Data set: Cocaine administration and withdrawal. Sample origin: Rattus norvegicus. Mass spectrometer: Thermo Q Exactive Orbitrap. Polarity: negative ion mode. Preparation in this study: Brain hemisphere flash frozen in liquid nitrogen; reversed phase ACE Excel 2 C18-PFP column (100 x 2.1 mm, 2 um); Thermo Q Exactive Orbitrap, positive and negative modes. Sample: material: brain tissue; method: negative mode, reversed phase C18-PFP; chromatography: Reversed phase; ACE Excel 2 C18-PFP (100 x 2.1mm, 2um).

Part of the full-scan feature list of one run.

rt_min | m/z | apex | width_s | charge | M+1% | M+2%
6.22 | 962.3 | 8.8e3 | 5 | - | - | -
6.22 | 750.5 | 8.0e3 | 8 | - | - | -
6.22 | 983.5 | 8.0e3 | 5 | 1 | 81 | -
6.22 | 837.1 | 5.7e3 | 3 | - | - | -
6.23 | 939.3 | 3.1e4 | 5 | - | - | -
6.23 | 698.5 | 2.5e4 | 6 | - | - | -
6.23 | 922.1 | 2.0e4 | 2 | - | - | -
6.23 | 685.7 | 1.5e4 | 3 | - | - | -
6.23 | 372.9 | 1.3e4 | 2 | - | - | -
6.23 | 941.2 | 1.2e4 | 4 | - | - | -
6.23 | 720.6 | 8.9e3 | 9 | - | - | -
6.23 | 786.2 | 8.6e3 | 5 | - | - | -
6.23 | 853.6 | 8.2e3 | 3 | - | - | -
6.23 | 810.5 | 7.0e3 | 6 | - | - | -
6.23 | 680.5 | 6.2e3 | 5 | - | - | -
6.23 | 397.6 | 6.0e3 | 3 | - | - | -
6.23 | 797.8 | 5.9e3 | 3 | - | - | -
6.23 | 744.4 | 5.9e3 | 4 | - | - | -
6.23 | 763.8 | 5.5e3 | 4 | - | - | -
6.23 | 950.2 | 1.9e4 | 4 | 1 | 79 | -
6.23 | 329.1 | 1.7e4 | 4 | - | - | -
6.23 | 879.1 | 1.3e4 | 5 | 1 | 82 | -
6.23 | 988.2 | 1.2e4 | 3 | - | - | -
6.23 | 944.0 | 1.1e4 | 3 | 1 | 94 | -
6.23 | 971.6 | 1.1e4 | 5 | - | - | -
6.23 | 907.8 | 9.9e3 | 2 | - | - | -
6.23 | 953.6 | 8.3e3 | 3 | - | - | -
6.23 | 969.1 | 8.2e3 | 3 | - | - | -
6.23 | 986.7 | 7.9e3 | 11 | - | - | -
6.23 | 721.7 | 7.1e3 | 5 | - | - | -
6.23 | 887.4 | 6.3e3 | 4 | - | - | -
6.23 | 692.9 | 5.8e3 | 9 | - | - | -
6.23 | 839.4 | 5.8e3 | 6 | - | - | -
6.23 | 920.8 | 5.7e3 | 4 | - | - | -
6.24 | 857.6 | 1.8e4 | 4 | - | - | -
6.24 | 949.2 | 1.5e4 | 4 | - | - | -
6.24 | 957.9 | 1.4e4 | 2 | - | - | -
6.24 | 844.2 | 1.2e4 | 8 | - | - | -
6.24 | 912.9 | 1.1e4 | 3 | - | - | -
6.24 | 961.0 | 1.1e4 | 5 | 1 | 94 | -
6.24 | 936.6 | 1.1e4 | 3 | - | - | -
6.24 | 981.8 | 9.7e3 | 4 | - | - | -
6.24 | 828.4 | 8.3e3 | 3 | - | - | -
6.24 | 745.8 | 8.2e3 | 2 | - | - | -
6.24 | 921.4 | 8.1e3 | 5 | - | - | -
6.24 | 987.2 | 6.8e3 | 3 | - | - | -
6.24 | 783.7 | 5.7e3 | 9 | - | - | -
6.25 | 166.9 | 1.4e4 | 7 | - | - | -
6.25 | 902.9 | 1.3e4 | 2 | - | - | -
6.25 | 972.6 | 1.2e4 | 6 | - | - | -
6.25 | 286.8 | 1.2e4 | 6 | - | - | -
6.25 | 991.1 | 8.2e3 | 4 | - | - | -
6.25 | 994.0 | 8.0e3 | 7 | - | - | -
6.25 | 206.8 | 7.4e3 | 7 | - | - | -
6.25 | 909.5 | 7.1e3 | 7 | - | - | -
6.25 | 906.6 | 7.1e3 | 2 | - | - | -
6.25 | 869.9 | 6.8e3 | 1 | - | - | -
6.25 | 919.1 | 6.4e3 | 3 | - | - | -
6.25 | 895.2 | 5.6e3 | 2 | - | - | -
6.26 | 356.7 | 3.2e4 | 5 | - | - | -
6.26 | 272.8 | 2.2e4 | 6 | - | - | -
6.26 | 250.8 | 2.0e4 | 7 | - | - | -
6.26 | 184.9 | 1.6e4 | 7 | - | - | -
6.26 | 824.7 | 1.4e4 | 5 | - | - | -
6.26 | 189.0 | 1.4e4 | 6 | - | - | -
6.26 | 264.8 | 9.5e3 | 4 | - | - | -
6.26 | 439.9 | 9.4e3 | 4 | - | - | -
6.26 | 498.7 | 8.9e3 | 3 | 1 | 35 | -
6.26 | 911.3 | 8.6e3 | 6 | - | - | -
6.26 | 980.2 | 8.0e3 | 3 | - | - | -
6.26 | 860.7 | 7.6e3 | 6 | - | - | -
6.26 | 367.9 | 6.8e3 | 3 | - | - | -
6.26 | 696.8 | 6.8e3 | 3 | - | - | -
6.26 | 766.6 | 6.1e3 | 8 | 1 | 58 | -
6.26 | 484.6 | 3.1e4 | 4 | 1 | 11 | -
6.26 | 440.6 | 3.0e4 | 5 | - | - | -
6.26 | 334.8 | 2.3e4 | 4 | 1 | 9 | 18
6.26 | 506.9 | 2.0e4 | 4 | 1 | 12 | -
6.26 | 612.8 | 1.4e4 | 4 | - | - | -
6.26 | 101.0 | 1.3e4 | 10 | - | - | -
6.26 | 370.8 | 1.3e4 | 5 | 1 | 20 | -
6.26 | 378.7 | 1.3e4 | 4 | 1 | 19 | -
6.26 | 229.0 | 1.2e4 | 7 | - | - | -
6.26 | 348.8 | 9.7e3 | 2 | - | - | -
6.26 | 590.6 | 8.4e3 | 4 | - | - | -
6.26 | 295.0 | 8.0e3 | 4 | - | - | -
6.27 | 145.0 | 1.2e4 | 6 | - | - | -
6.27 | 392.6 | 1.1e4 | 9 | - | - | -
6.27 | 389.8 | 8.3e3 | 3 | - | - | -
6.27 | 431.6 | 6.1e3 | 3 | 1 | 43 | -
6.28 | 348.0 | 1.5e4 | 4 | - | - | -
6.28 | 454.8 | 8.4e3 | 2 | - | - | -
6.29 | 264.3 | 6.1e3 | 11 | - | - | -
6.29 | 416.9 | 5.9e3 | 5 | - | - | -
6.30 | 436.9 | 7.4e3 | 5 | - | - | -
6.33 | 350.8 | 7.7e3 | 5 | - | - | -
6.33 | 266.9 | 6.8e3 | 4 | - | - | -
6.36 | 200.9 | 5.6e3 | 6 | - | - | -
6.40 | 95.0 | 1.1e4 | 29 | - | - | -
6.46 | 155.0 | 5.8e3 | 18 | - | - | -
